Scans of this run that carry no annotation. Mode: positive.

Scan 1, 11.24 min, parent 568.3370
BEGIN PEAKS
385.182 | 1.00
427.732 | 0.87
527.304 | 0.68
61.030 | 0.41
424.390 | 0.40
470.245 | 0.37
492.545 | 0.37
221.139 | 0.36
513.360 | 0.33
415.852 | 0.32
546.370 | 0.32
275.130 | 0.31
331.175 | 0.30
249.169 | 0.28
545.966 | 0.27
554.323 | 0.27
380.318 | 0.26
385.830 | 0.26
521.109 | 0.26
521.696 | 0.26
401.165 | 0.25
528.343 | 0.25
END PEAKS

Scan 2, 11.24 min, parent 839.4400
BEGIN PEAKS
839.441 | 1.00
696.396 | 0.01
759.336 | 0.01
744.726 | 0.01
191.125 | 0.01
822.419 | 0.01
751.899 | 0.01
738.415 | 0.01
478.360 | 0.01
END PEAKS

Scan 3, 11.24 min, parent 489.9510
BEGIN PEAKS
108.089 | 1.00
362.217 | 0.52
175.141 | 0.46
363.183 | 0.44
426.350 | 0.35
149.032 | 0.34
142.927 | 0.33
311.177 | 0.33
345.220 | 0.33
112.113 | 0.31
306.810 | 0.29
463.453 | 0.29
247.170 | 0.28
365.177 | 0.28
461.474 | 0.28
416.254 | 0.27
116.994 | 0.26
175.130 | 0.26
372.196 | 0.26
209.155 | 0.25
403.315 | 0.25
119.087 | 0.24
END PEAKS

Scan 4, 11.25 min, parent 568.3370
BEGIN PEAKS
543.837 | 1.00
112.116 | 0.62
496.833 | 0.60
385.194 | 0.51
203.170 | 0.50
505.814 | 0.49
364.188 | 0.44
461.389 | 0.42
509.917 | 0.40
440.254 | 0.37
279.104 | 0.35
363.085 | 0.34
235.114 | 0.33
531.861 | 0.33
205.147 | 0.31
239.866 | 0.31
204.066 | 0.30
283.078 | 0.30
193.135 | 0.28
219.126 | 0.28
486.407 | 0.28
535.685 | 0.28
END PEAKS

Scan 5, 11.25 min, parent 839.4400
BEGIN PEAKS
839.442 | 1.00
759.325 | 0.01
808.632 | 0.01
175.135 | 0.01
END PEAKS

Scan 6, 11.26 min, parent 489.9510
BEGIN PEAKS
449.171 | 1.00
320.837 | 0.91
439.365 | 0.79
210.181 | 0.77
112.110 | 0.68
343.211 | 0.68
363.181 | 0.68
409.223 | 0.64
449.275 | 0.62
340.226 | 0.61
390.739 | 0.55
445.377 | 0.55
198.130 | 0.54
449.328 | 0.54
450.239 | 0.54
454.329 | 0.54
217.026 | 0.48
121.068 | 0.46
210.194 | 0.46
445.252 | 0.46
473.349 | 0.46
94.065 | 0.45
END PEAKS

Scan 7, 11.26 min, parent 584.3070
BEGIN PEAKS
255.233 | 1.00
283.266 | 0.20
227.201 | 0.14
256.234 | 0.06
284.267 | 0.04
498.382 | 0.03
227.215 | 0.03
256.249 | 0.03
584.310 | 0.02
256.223 | 0.02
133.084 | 0.02
89.061 | 0.02
222.061 | 0.02
354.179 | 0.02
301.716 | 0.01
526.325 | 0.01
330.289 | 0.01
575.928 | 0.01
549.426 | 0.01
131.083 | 0.01
227.119 | 0.01
280.185 | 0.01
END PEAKS

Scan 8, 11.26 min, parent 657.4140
BEGIN PEAKS
117.094 | 1.00
133.092 | 0.98
413.298 | 0.85
324.655 | 0.77
115.073 | 0.70
385.179 | 0.70
215.140 | 0.68
269.198 | 0.68
527.126 | 0.68
144.077 | 0.67
506.399 | 0.63
606.988 | 0.63
611.059 | 0.63
101.094 | 0.58
592.863 | 0.58
651.463 | 0.55
497.458 | 0.53
407.256 | 0.52
542.003 | 0.50
583.031 | 0.50
599.362 | 0.50
625.693 | 0.50
END PEAKS

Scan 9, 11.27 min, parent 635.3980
BEGIN PEAKS
311.152 | 1.00
159.153 | 0.71
245.160 | 0.50
424.241 | 0.50
117.100 | 0.49
607.378 | 0.49
267.145 | 0.45
355.268 | 0.45
480.054 | 0.45
554.965 | 0.43
572.239 | 0.42
600.297 | 0.41
219.163 | 0.39
301.145 | 0.39
525.235 | 0.39
219.819 | 0.37
59.048 | 0.36
343.227 | 0.36
483.809 | 0.34
519.339 | 0.34
613.753 | 0.34
331.162 | 0.33
END PEAKS

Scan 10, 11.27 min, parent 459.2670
BEGIN PEAKS
459.262 | 1.00
133.097 | 0.86
419.259 | 0.58
419.274 | 0.46
360.221 | 0.45
418.197 | 0.40
401.168 | 0.33
442.358 | 0.33
442.339 | 0.31
261.229 | 0.30
226.124 | 0.29
97.062 | 0.28
317.188 | 0.28
136.073 | 0.27
260.145 | 0.27
331.240 | 0.27
85.063 | 0.25
365.201 | 0.25
149.020 | 0.24
196.174 | 0.23
355.306 | 0.23
361.150 | 0.23
END PEAKS

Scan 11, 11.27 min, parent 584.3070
BEGIN PEAKS
255.231 | 1.00
227.203 | 0.51
283.264 | 0.37
256.242 | 0.14
473.391 | 0.07
284.271 | 0.06
562.769 | 0.05
243.117 | 0.05
530.346 | 0.05
495.210 | 0.04
544.298 | 0.04
200.982 | 0.04
223.130 | 0.04
385.172 | 0.04
459.297 | 0.04
452.790 | 0.03
103.078 | 0.03
555.836 | 0.03
133.089 | 0.03
296.088 | 0.03
526.263 | 0.03
543.270 | 0.03
END PEAKS

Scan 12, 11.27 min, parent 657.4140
BEGIN PEAKS
177.114 | 1.00
615.341 | 0.68
585.906 | 0.58
133.087 | 0.55
381.153 | 0.55
117.093 | 0.48
627.686 | 0.48
250.107 | 0.46
385.165 | 0.39
565.881 | 0.35
451.922 | 0.35
570.788 | 0.35
283.195 | 0.34
385.198 | 0.33
178.159 | 0.31
93.074 | 0.30
109.095 | 0.30
189.119 | 0.30
540.797 | 0.30
END PEAKS

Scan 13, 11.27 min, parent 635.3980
BEGIN PEAKS
117.089 | 1.00
176.100 | 0.83
189.021 | 0.82
112.111 | 0.78
620.928 | 0.78
464.791 | 0.68
372.111 | 0.62
566.219 | 0.62
593.461 | 0.60
428.727 | 0.58
356.130 | 0.57
534.391 | 0.55
595.895 | 0.55
489.309 | 0.52
513.810 | 0.52
355.107 | 0.50
525.277 | 0.48
325.920 | 0.47
341.848 | 0.47
577.286 | 0.47
599.871 | 0.47
606.410 | 0.47
END PEAKS

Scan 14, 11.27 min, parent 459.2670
BEGIN PEAKS
428.223 | 1.00
245.887 | 0.89
419.202 | 0.74
80.051 | 0.62
153.073 | 0.62
113.078 | 0.60
229.048 | 0.60
292.132 | 0.57
424.281 | 0.57
418.746 | 0.53
413.317 | 0.51
107.087 | 0.49
178.171 | 0.49
181.124 | 0.49
414.380 | 0.49
417.122 | 0.49
196.133 | 0.45
296.219 | 0.45
364.279 | 0.45
379.164 | 0.42
END PEAKS

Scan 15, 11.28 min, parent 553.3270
BEGIN PEAKS
327.222 | 1.00
187.105 | 0.59
257.250 | 0.54
457.240 | 0.49
385.174 | 0.47
459.269 | 0.45
417.129 | 0.43
314.200 | 0.41
156.104 | 0.37
241.847 | 0.37
425.318 | 0.37
513.306 | 0.37
412.241 | 0.34
485.327 | 0.34
133.085 | 0.33
144.077 | 0.33
450.293 | 0.33
478.366 | 0.33
530.860 | 0.33
536.134 | 0.33
539.666 | 0.33
101.060 | 0.32
END PEAKS

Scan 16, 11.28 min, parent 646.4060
BEGIN PEAKS
646.408 | 1.00
117.092 | 0.05
451.238 | 0.03
545.409 | 0.03
151.117 | 0.03
89.057 | 0.03
628.857 | 0.03
613.398 | 0.02
359.221 | 0.02
513.615 | 0.02
213.083 | 0.02
592.405 | 0.02
453.165 | 0.02
387.199 | 0.02
621.391 | 0.02
222.133 | 0.02
157.093 | 0.02
605.331 | 0.02
566.822 | 0.02
613.413 | 0.01
133.098 | 0.01
259.162 | 0.01
END PEAKS

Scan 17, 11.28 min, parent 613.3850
BEGIN PEAKS
125.093 | 1.00
120.009 | 0.93
486.743 | 0.93
596.299 | 0.93
133.088 | 0.89
352.325 | 0.83
235.098 | 0.80
597.847 | 0.76
584.885 | 0.72
528.330 | 0.70
521.257 | 0.67
593.345 | 0.67
138.058 | 0.63
89.064 | 0.61
573.673 | 0.59
594.469 | 0.59
369.859 | 0.57
245.158 | 0.54
339.155 | 0.54
443.135 | 0.54
573.320 | 0.54
260.161 | 0.52
END PEAKS

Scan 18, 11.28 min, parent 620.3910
BEGIN PEAKS
403.295 | 1.00
339.280 | 0.60
112.113 | 0.40
557.073 | 0.34
531.329 | 0.33
232.118 | 0.29
591.902 | 0.28
428.158 | 0.26
585.407 | 0.26
178.068 | 0.25
593.420 | 0.23
452.279 | 0.22
506.432 | 0.21
381.203 | 0.20
133.089 | 0.19
610.713 | 0.19
93.063 | 0.18
539.996 | 0.18
125.139 | 0.17
479.314 | 0.17
543.996 | 0.17
END PEAKS

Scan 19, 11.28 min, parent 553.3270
BEGIN PEAKS
327.216 | 1.00
386.197 | 0.45
112.112 | 0.42
312.199 | 0.40
316.293 | 0.38
133.082 | 0.37
183.190 | 0.37
472.414 | 0.37
272.216 | 0.35
369.273 | 0.35
348.224 | 0.34
513.278 | 0.33
327.226 | 0.31
513.324 | 0.30
512.273 | 0.26
534.322 | 0.26
536.318 | 0.26
133.097 | 0.26
463.420 | 0.26
239.247 | 0.25
98.097 | 0.23
429.830 | 0.23
END PEAKS

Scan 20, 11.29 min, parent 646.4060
BEGIN PEAKS
646.402 | 1.00
643.682 | 0.16
345.188 | 0.05
598.711 | 0.05
428.713 | 0.04
389.260 | 0.04
535.446 | 0.04
499.270 | 0.03
541.352 | 0.03
596.380 | 0.03
189.119 | 0.03
251.159 | 0.03
265.160 | 0.03
385.185 | 0.02
272.161 | 0.02
503.303 | 0.02
422.259 | 0.02
606.371 | 0.02
375.310 | 0.02
367.214 | 0.02
371.729 | 0.02
316.194 | 0.02
END PEAKS

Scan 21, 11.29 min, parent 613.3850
BEGIN PEAKS
177.115 | 1.00
385.171 | 0.90
400.277 | 0.75
133.085 | 0.70
608.886 | 0.68
513.128 | 0.64
584.477 | 0.64
535.448 | 0.60
543.185 | 0.58
604.429 | 0.56
598.390 | 0.52
117.092 | 0.51
491.299 | 0.48
133.094 | 0.44
586.820 | 0.39
106.072 | 0.36
179.114 | 0.35
312.182 | 0.35
457.359 | 0.35
557.232 | 0.35
597.442 | 0.35
117.083 | 0.32
END PEAKS

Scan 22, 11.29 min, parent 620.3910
BEGIN PEAKS
558.113 | 1.00
280.059 | 0.97
443.868 | 0.95
237.088 | 0.63
231.167 | 0.60
251.161 | 0.55
123.127 | 0.49
480.339 | 0.48
173.027 | 0.44
415.303 | 0.41
349.879 | 0.39
361.311 | 0.37
411.347 | 0.37
486.007 | 0.37
603.374 | 0.37
307.174 | 0.36
427.305 | 0.36
332.728 | 0.35
448.078 | 0.35
542.119 | 0.35
561.341 | 0.35
602.351 | 0.35
END PEAKS

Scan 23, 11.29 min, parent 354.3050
BEGIN PEAKS
161.137 | 1.00
95.084 | 0.80
121.098 | 0.62
133.105 | 0.61
69.069 | 0.52
164.877 | 0.46
254.869 | 0.42
97.108 | 0.42
155.145 | 0.41
93.072 | 0.36
123.118 | 0.34
81.069 | 0.34
95.090 | 0.31
71.091 | 0.31
119.087 | 0.31
135.116 | 0.28
147.121 | 0.27
111.123 | 0.26
133.097 | 0.24
83.095 | 0.24
97.101 | 0.22
85.100 | 0.21
END PEAKS

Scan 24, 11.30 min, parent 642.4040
BEGIN PEAKS
216.887 | 1.00
623.363 | 0.83
567.339 | 0.52
445.296 | 0.49
601.532 | 0.42
577.327 | 0.41
217.128 | 0.40
602.829 | 0.39
194.160 | 0.37
628.693 | 0.37
613.886 | 0.36
387.177 | 0.35
97.035 | 0.34
550.457 | 0.34
203.145 | 0.33
430.248 | 0.33
221.147 | 0.32
159.132 | 0.30
89.064 | 0.29
396.231 | 0.28
459.279 | 0.28
329.062 | 0.27
END PEAKS

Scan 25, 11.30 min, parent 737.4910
BEGIN PEAKS
737.502 | 1.00
376.316 | 0.02
702.463 | 0.02
385.194 | 0.01
337.331 | 0.01
719.575 | 0.01
702.065 | 0.01
582.402 | 0.01
101.061 | 0.01
723.742 | 0.01
327.132 | 0.01
569.151 | 0.01
500.233 | 0.01
652.357 | 0.01
302.163 | 0.01
664.479 | 0.01
609.671 | 0.01
632.392 | 0.01
359.749 | 0.01
387.202 | 0.01
673.923 | 0.01
693.414 | 0.01
END PEAKS

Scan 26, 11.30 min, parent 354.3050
BEGIN PEAKS
95.087 | 1.00
254.873 | 0.55
67.053 | 0.54
97.102 | 0.45
111.117 | 0.44
149.133 | 0.41
109.101 | 0.38
123.123 | 0.37
123.129 | 0.34
121.101 | 0.32
175.151 | 0.30
55.058 | 0.28
83.085 | 0.22
219.214 | 0.19
69.072 | 0.17
301.288 | 0.17
81.073 | 0.17
128.108 | 0.17
207.973 | 0.16
255.874 | 0.16
240.105 | 0.16
107.084 | 0.15
END PEAKS

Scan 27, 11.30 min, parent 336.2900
BEGIN PEAKS
95.087 | 1.00
97.103 | 0.59
121.102 | 0.52
133.103 | 0.45
91.064 | 0.43
109.101 | 0.38
135.116 | 0.37
189.132 | 0.36
114.093 | 0.34
279.168 | 0.34
123.118 | 0.31
320.236 | 0.30
145.076 | 0.30
105.069 | 0.29
111.118 | 0.28
254.147 | 0.28
107.086 | 0.27
79.053 | 0.27
83.085 | 0.26
111.079 | 0.24
164.084 | 0.24
191.108 | 0.23
END PEAKS

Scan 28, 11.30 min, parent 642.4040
BEGIN PEAKS
285.093 | 1.00
581.469 | 0.90
531.374 | 0.88
421.197 | 0.81
385.177 | 0.78
587.763 | 0.74
509.524 | 0.72
397.854 | 0.69
541.357 | 0.67
435.130 | 0.60
271.180 | 0.59
215.139 | 0.57
465.272 | 0.57
523.239 | 0.53
313.278 | 0.52
574.302 | 0.50
483.190 | 0.47
577.339 | 0.46
198.136 | 0.45
585.368 | 0.45
447.282 | 0.43
474.284 | 0.43
END PEAKS

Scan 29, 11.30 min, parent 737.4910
BEGIN PEAKS
737.501 | 1.00
115.081 | 0.03
706.226 | 0.02
662.043 | 0.01
517.339 | 0.01
644.424 | 0.01
707.916 | 0.01
449.792 | 0.01
392.272 | 0.01
673.294 | 0.01
495.073 | 0.01
729.442 | 0.01
677.442 | 0.01
719.394 | 0.01
552.078 | 0.01
715.903 | 0.01
720.204 | 0.01
176.142 | 0.01
701.969 | 0.01
308.212 | 0.01
533.452 | 0.01
655.170 | 0.01
END PEAKS

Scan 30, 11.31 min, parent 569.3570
BEGIN PEAKS
420.669 | 1.00
117.091 | 0.78
371.234 | 0.75
442.286 | 0.69
223.215 | 0.54
551.028 | 0.51
221.060 | 0.48
209.114 | 0.42
442.267 | 0.42
393.360 | 0.40
385.170 | 0.38
543.328 | 0.36
551.225 | 0.36
453.338 | 0.35
131.069 | 0.32
204.061 | 0.31
551.264 | 0.31
399.666 | 0.29
457.396 | 0.29
530.635 | 0.29
229.002 | 0.28
474.566 | 0.28
END PEAKS

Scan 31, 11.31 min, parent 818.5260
BEGIN PEAKS
818.526 | 1.00
739.525 | 0.03
786.396 | 0.02
813.016 | 0.02
739.494 | 0.02
665.429 | 0.02
704.755 | 0.02
692.392 | 0.02
771.639 | 0.02
601.368 | 0.02
738.516 | 0.02
674.300 | 0.01
738.495 | 0.01
789.492 | 0.01
433.079 | 0.01
167.104 | 0.01
707.014 | 0.01
765.484 | 0.01
771.883 | 0.01
243.158 | 0.01
695.427 | 0.01
737.390 | 0.01
END PEAKS

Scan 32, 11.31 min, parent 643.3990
BEGIN PEAKS
566.856 | 1.00
565.868 | 0.81
602.229 | 0.79
117.093 | 0.58
209.138 | 0.58
423.252 | 0.58
173.126 | 0.57
419.272 | 0.49
617.035 | 0.49
453.265 | 0.41
127.074 | 0.38
556.377 | 0.36
105.069 | 0.34
437.192 | 0.33
115.079 | 0.30
630.341 | 0.30
179.110 | 0.29
349.185 | 0.29
501.245 | 0.29
555.182 | 0.29
307.189 | 0.28
426.731 | 0.28
END PEAKS

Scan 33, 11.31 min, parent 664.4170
BEGIN PEAKS
635.405 | 1.00
153.125 | 0.77
509.260 | 0.59
262.161 | 0.55
533.640 | 0.55
498.267 | 0.54
550.999 | 0.51
175.139 | 0.46
234.186 | 0.42
550.372 | 0.40
155.098 | 0.37
481.806 | 0.37
602.929 | 0.36
163.005 | 0.34
412.293 | 0.33
563.373 | 0.33
281.189 | 0.30
500.396 | 0.29
159.140 | 0.28
310.195 | 0.28
483.762 | 0.28
624.362 | 0.28
END PEAKS

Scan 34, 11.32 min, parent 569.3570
BEGIN PEAKS
448.041 | 1.00
456.417 | 0.91
554.375 | 0.76
386.194 | 0.68
429.040 | 0.54
534.560 | 0.51
371.235 | 0.50
542.743 | 0.50
552.476 | 0.49
327.222 | 0.46
534.341 | 0.46
314.137 | 0.45
456.213 | 0.43
541.288 | 0.43
133.091 | 0.41
263.098 | 0.41
173.101 | 0.39
210.085 | 0.39
279.199 | 0.39
327.208 | 0.39
299.175 | 0.38
344.255 | 0.38
END PEAKS

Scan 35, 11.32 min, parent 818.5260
BEGIN PEAKS
818.526 | 1.00
738.528 | 0.04
772.932 | 0.02
778.999 | 0.02
668.521 | 0.02
738.504 | 0.02
667.377 | 0.02
565.523 | 0.01
783.127 | 0.01
631.389 | 0.01
708.586 | 0.01
727.469 | 0.01
776.615 | 0.01
603.301 | 0.01
675.118 | 0.01
233.188 | 0.01
458.151 | 0.01
509.237 | 0.01
800.707 | 0.01
133.085 | 0.01
787.650 | 0.01
492.318 | 0.01
END PEAKS

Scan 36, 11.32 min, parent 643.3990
BEGIN PEAKS
403.237 | 1.00
223.151 | 0.92
133.088 | 0.87
503.217 | 0.83
117.088 | 0.78
232.180 | 0.65
462.291 | 0.57
325.239 | 0.56
279.099 | 0.55
621.387 | 0.53
429.279 | 0.52
450.327 | 0.52
621.731 | 0.52
447.299 | 0.51
621.358 | 0.51
431.218 | 0.49
117.095 | 0.49
592.870 | 0.48
629.027 | 0.48
602.402 | 0.41
549.170 | 0.40
END PEAKS

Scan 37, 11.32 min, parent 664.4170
BEGIN PEAKS
664.424 | 1.00
412.304 | 0.11
593.737 | 0.06
626.708 | 0.05
175.131 | 0.04
193.036 | 0.04
465.703 | 0.04
640.350 | 0.04
387.155 | 0.03
618.674 | 0.03
635.915 | 0.03
650.736 | 0.03
581.282 | 0.03
543.118 | 0.03
646.676 | 0.03
503.435 | 0.03
589.373 | 0.03
339.286 | 0.02
551.666 | 0.02
219.111 | 0.02
306.250 | 0.02
572.366 | 0.02
END PEAKS

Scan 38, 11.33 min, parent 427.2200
BEGIN PEAKS
301.142 | 1.00
189.017 | 0.22
302.150 | 0.13
171.008 | 0.10
386.182 | 0.09
127.112 | 0.05
315.126 | 0.05
171.019 | 0.04
387.168 | 0.04
172.017 | 0.03
302.168 | 0.03
135.117 | 0.03
181.181 | 0.02
189.096 | 0.02
187.050 | 0.02
346.132 | 0.02
170.996 | 0.02
69.065 | 0.02
127.119 | 0.02
369.297 | 0.02
410.332 | 0.02
116.061 | 0.01
END PEAKS

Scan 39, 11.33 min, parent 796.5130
BEGIN PEAKS
796.515 | 1.00
584.360 | 0.02
728.707 | 0.01
291.211 | 0.01
577.703 | 0.01
145.034 | 0.01
201.174 | 0.01
633.745 | 0.01
752.636 | 0.01
89.059 | 0.01
145.121 | 0.01
673.504 | 0.01
782.823 | 0.01
494.053 | 0.01
591.619 | 0.01
506.306 | 0.01
560.267 | 0.01
448.784 | 0.01
662.770 | 0.01
504.291 | 0.01
690.552 | 0.01
297.135 | 0.01
END PEAKS

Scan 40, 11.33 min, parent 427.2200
BEGIN PEAKS
301.142 | 1.00
189.016 | 0.24
127.115 | 0.11
302.152 | 0.10
386.177 | 0.08
171.004 | 0.05
346.031 | 0.04
386.280 | 0.04
127.109 | 0.04
387.254 | 0.03
190.030 | 0.03
386.261 | 0.03
284.925 | 0.03
351.280 | 0.03
393.314 | 0.03
398.167 | 0.02
251.057 | 0.02
286.138 | 0.02
128.112 | 0.02
327.712 | 0.02
296.885 | 0.02
386.212 | 0.02
END PEAKS

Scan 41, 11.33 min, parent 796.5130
BEGIN PEAKS
796.514 | 1.00
781.983 | 0.02
739.417 | 0.02
777.409 | 0.02
680.430 | 0.01
779.473 | 0.01
426.060 | 0.01
662.094 | 0.01
666.353 | 0.01
731.452 | 0.01
356.195 | 0.01
527.898 | 0.01
609.497 | 0.01
682.435 | 0.01
118.102 | 0.01
265.182 | 0.01
384.189 | 0.01
549.219 | 0.01
691.736 | 0.01
672.115 | 0.01
117.092 | 0.01
507.312 | 0.01
END PEAKS

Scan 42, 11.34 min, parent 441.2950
BEGIN PEAKS
111.044 | 1.00
101.063 | 0.23
95.083 | 0.22
83.054 | 0.15
111.055 | 0.14
400.280 | 0.12
112.045 | 0.11
129.058 | 0.10
329.271 | 0.10
185.091 | 0.09
283.179 | 0.09
69.072 | 0.09
313.273 | 0.09
83.084 | 0.08
112.051 | 0.08
401.211 | 0.08
173.136 | 0.08
109.096 | 0.07
82.072 | 0.07
143.094 | 0.06
340.160 | 0.06
130.068 | 0.06
END PEAKS

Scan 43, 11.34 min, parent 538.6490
BEGIN PEAKS
256.265 | 1.00
309.276 | 0.84
403.804 | 0.34
309.291 | 0.28
257.280 | 0.26
310.283 | 0.19
390.187 | 0.18
434.800 | 0.18
477.351 | 0.17
257.266 | 0.17
450.240 | 0.13
464.791 | 0.12
167.000 | 0.11
296.187 | 0.11
169.087 | 0.10
275.283 | 0.10
362.361 | 0.09
405.201 | 0.09
481.318 | 0.09
183.189 | 0.09
406.321 | 0.09
394.229 | 0.09
END PEAKS

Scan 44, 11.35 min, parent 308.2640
BEGIN PEAKS
95.088 | 1.00
95.082 | 0.70
91.055 | 0.60
135.119 | 0.51
226.215 | 0.51
97.100 | 0.50
69.070 | 0.42
128.108 | 0.34
109.097 | 0.30
133.106 | 0.28
157.103 | 0.26
231.210 | 0.26
121.100 | 0.24
137.134 | 0.24
119.084 | 0.22
67.059 | 0.21
77.047 | 0.21
272.249 | 0.21
81.068 | 0.21
98.984 | 0.21
210.142 | 0.20
151.150 | 0.20
END PEAKS

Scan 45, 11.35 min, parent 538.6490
BEGIN PEAKS
256.271 | 1.00
309.279 | 0.65
413.268 | 0.37
256.254 | 0.34
133.091 | 0.33
458.246 | 0.30
257.266 | 0.29
257.279 | 0.27
372.980 | 0.24
415.813 | 0.23
159.143 | 0.21
157.025 | 0.20
481.381 | 0.19
111.121 | 0.19
155.048 | 0.19
520.192 | 0.16
521.339 | 0.14
309.308 | 0.13
221.145 | 0.11
282.304 | 0.11
310.289 | 0.11
END PEAKS

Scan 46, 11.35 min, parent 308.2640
BEGIN PEAKS
81.070 | 1.00
119.088 | 0.94
95.087 | 0.90
81.077 | 0.90
95.082 | 0.79
107.087 | 0.73
137.136 | 0.64
121.102 | 0.61
227.086 | 0.48
138.093 | 0.46
226.225 | 0.46
222.142 | 0.44
67.054 | 0.43
122.102 | 0.43
79.057 | 0.41
85.069 | 0.38
151.149 | 0.37
123.117 | 0.36
248.994 | 0.36
109.095 | 0.35
95.092 | 0.34
114.088 | 0.33
END PEAKS

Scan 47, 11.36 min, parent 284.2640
BEGIN PEAKS
172.171 | 1.00
228.235 | 0.33
172.185 | 0.21
184.114 | 0.16
173.174 | 0.14
228.224 | 0.13
60.045 | 0.11
192.087 | 0.10
213.062 | 0.09
229.239 | 0.09
71.093 | 0.09
145.103 | 0.07
173.184 | 0.07
225.161 | 0.07
213.154 | 0.06
58.071 | 0.06
95.083 | 0.05
197.130 | 0.05
207.081 | 0.05
269.116 | 0.05
74.098 | 0.04
266.197 | 0.04
END PEAKS

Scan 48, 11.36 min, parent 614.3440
BEGIN PEAKS
473.339 | 1.00
474.341 | 0.23
475.335 | 0.03
239.239 | 0.03
97.102 | 0.02
161.071 | 0.01
233.187 | 0.01
END PEAKS

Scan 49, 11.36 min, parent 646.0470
BEGIN PEAKS
133.087 | 1.00
453.702 | 0.96
613.395 | 0.58
173.099 | 0.51
577.076 | 0.42
177.063 | 0.41
623.367 | 0.38
614.425 | 0.31
512.349 | 0.29
354.703 | 0.27
449.285 | 0.27
447.252 | 0.26
596.337 | 0.26
106.975 | 0.25
186.131 | 0.25
628.415 | 0.25
315.182 | 0.24
423.436 | 0.22
439.262 | 0.22
END PEAKS

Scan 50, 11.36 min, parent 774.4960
BEGIN PEAKS
774.504 | 1.00
396.252 | 0.03
700.830 | 0.03
329.201 | 0.02
275.231 | 0.02
316.198 | 0.02
682.202 | 0.02
469.721 | 0.02
693.260 | 0.02
409.047 | 0.02
766.706 | 0.02
646.405 | 0.02
319.089 | 0.01
468.974 | 0.01
525.255 | 0.01
518.237 | 0.01
699.354 | 0.01
192.080 | 0.01
523.251 | 0.01
341.233 | 0.01
678.489 | 0.01
687.141 | 0.01
END PEAKS

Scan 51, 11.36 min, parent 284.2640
BEGIN PEAKS
172.169 | 1.00
172.180 | 0.20
171.106 | 0.18
228.233 | 0.17
228.244 | 0.08
170.113 | 0.08
229.239 | 0.08
102.087 | 0.07
173.177 | 0.06
82.071 | 0.06
197.152 | 0.06
88.079 | 0.05
123.115 | 0.05
134.103 | 0.05
269.119 | 0.05
71.090 | 0.04
169.099 | 0.04
166.105 | 0.04
184.137 | 0.03
270.000 | 0.03
135.037 | 0.03
144.147 | 0.03
END PEAKS

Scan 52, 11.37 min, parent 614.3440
BEGIN PEAKS
473.338 | 1.00
474.345 | 0.22
161.072 | 0.02
475.330 | 0.02
614.352 | 0.02
239.238 | 0.01
475.349 | 0.01
END PEAKS

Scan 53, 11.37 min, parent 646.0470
BEGIN PEAKS
533.695 | 1.00
265.120 | 0.84
596.430 | 0.71
95.087 | 0.56
403.234 | 0.50
532.374 | 0.45
601.760 | 0.44
133.088 | 0.43
156.884 | 0.39
239.204 | 0.39
157.106 | 0.36
622.702 | 0.36
151.099 | 0.34
274.892 | 0.34
275.177 | 0.31
281.211 | 0.31
443.269 | 0.31
458.306 | 0.31
564.177 | 0.31
284.198 | 0.30
512.602 | 0.30
163.121 | 0.29
END PEAKS

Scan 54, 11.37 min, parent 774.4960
BEGIN PEAKS
774.495 | 1.00
205.156 | 0.05
112.123 | 0.03
580.499 | 0.03
303.200 | 0.03
507.410 | 0.02
676.403 | 0.02
766.032 | 0.02
734.112 | 0.02
177.110 | 0.02
517.167 | 0.02
756.600 | 0.02
185.193 | 0.02
758.284 | 0.02
411.298 | 0.01
663.458 | 0.01
754.374 | 0.01
760.652 | 0.01
267.156 | 0.01
410.209 | 0.01
736.254 | 0.01
184.120 | 0.01
END PEAKS

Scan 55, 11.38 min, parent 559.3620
BEGIN PEAKS
219.151 | 1.00
386.192 | 0.25
501.385 | 0.24
251.168 | 0.22
498.306 | 0.21
522.418 | 0.19
75.892 | 0.19
220.173 | 0.17
112.117 | 0.17
270.262 | 0.17
379.746 | 0.17
519.316 | 0.17
109.068 | 0.16
404.879 | 0.16
464.710 | 0.16
437.121 | 0.15
530.812 | 0.15
138.056 | 0.15
183.035 | 0.15
175.132 | 0.14
332.162 | 0.14
359.268 | 0.14
END PEAKS

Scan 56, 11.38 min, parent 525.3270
BEGIN PEAKS
297.291 | 1.00
328.328 | 0.78
89.057 | 0.75
284.298 | 0.69
477.796 | 0.68
133.086 | 0.66
317.246 | 0.65
400.286 | 0.62
256.263 | 0.60
463.238 | 0.55
484.337 | 0.55
326.161 | 0.48
515.342 | 0.48
81.068 | 0.46
496.822 | 0.46
69.071 | 0.45
270.957 | 0.43
327.207 | 0.43
377.890 | 0.43
284.179 | 0.43
175.100 | 0.42
496.317 | 0.42
END PEAKS

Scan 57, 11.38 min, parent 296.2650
BEGIN PEAKS
214.217 | 1.00
256.264 | 0.14
215.222 | 0.10
102.092 | 0.09
215.213 | 0.04
88.074 | 0.02
88.078 | 0.02
71.048 | 0.01
93.071 | 0.01
END PEAKS

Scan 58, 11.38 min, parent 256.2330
BEGIN PEAKS
215.232 | 1.00
60.042 | 0.63
60.048 | 0.41
239.110 | 0.37
109.061 | 0.33
174.093 | 0.32
79.052 | 0.31
119.089 | 0.31
172.128 | 0.31
197.108 | 0.31
209.119 | 0.31
174.083 | 0.29
119.066 | 0.27
140.071 | 0.27
88.074 | 0.26
240.089 | 0.26
128.074 | 0.24
200.201 | 0.24
174.996 | 0.23
186.183 | 0.23
END PEAKS

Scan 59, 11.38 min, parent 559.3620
BEGIN PEAKS
305.228 | 1.00
532.351 | 0.71
177.024 | 0.69
151.086 | 0.66
59.047 | 0.62
255.232 | 0.60
442.345 | 0.58
406.902 | 0.57
459.945 | 0.54
417.256 | 0.52
453.741 | 0.51
280.029 | 0.48
502.466 | 0.48
357.206 | 0.46
280.219 | 0.45
451.732 | 0.43
518.374 | 0.43
101.061 | 0.42
172.131 | 0.42
203.056 | 0.42
269.136 | 0.42
487.383 | 0.42
END PEAKS

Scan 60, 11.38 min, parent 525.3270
BEGIN PEAKS
256.263 | 1.00
327.202 | 0.67
177.134 | 0.58
404.652 | 0.55
297.275 | 0.45
59.050 | 0.44
214.149 | 0.42
429.328 | 0.42
154.129 | 0.40
312.337 | 0.40
493.318 | 0.38
259.183 | 0.33
479.252 | 0.33
481.095 | 0.32
177.122 | 0.31
470.316 | 0.30
198.865 | 0.29
217.118 | 0.29
509.488 | 0.29
83.087 | 0.27
312.326 | 0.27
326.247 | 0.27
END PEAKS

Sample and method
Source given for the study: cover crops
Preparation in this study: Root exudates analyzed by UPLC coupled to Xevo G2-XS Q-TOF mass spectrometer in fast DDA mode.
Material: root exudate
Dataset: CoverCrop RootExudates LCMS/MS DDA
Keywords: cover crops
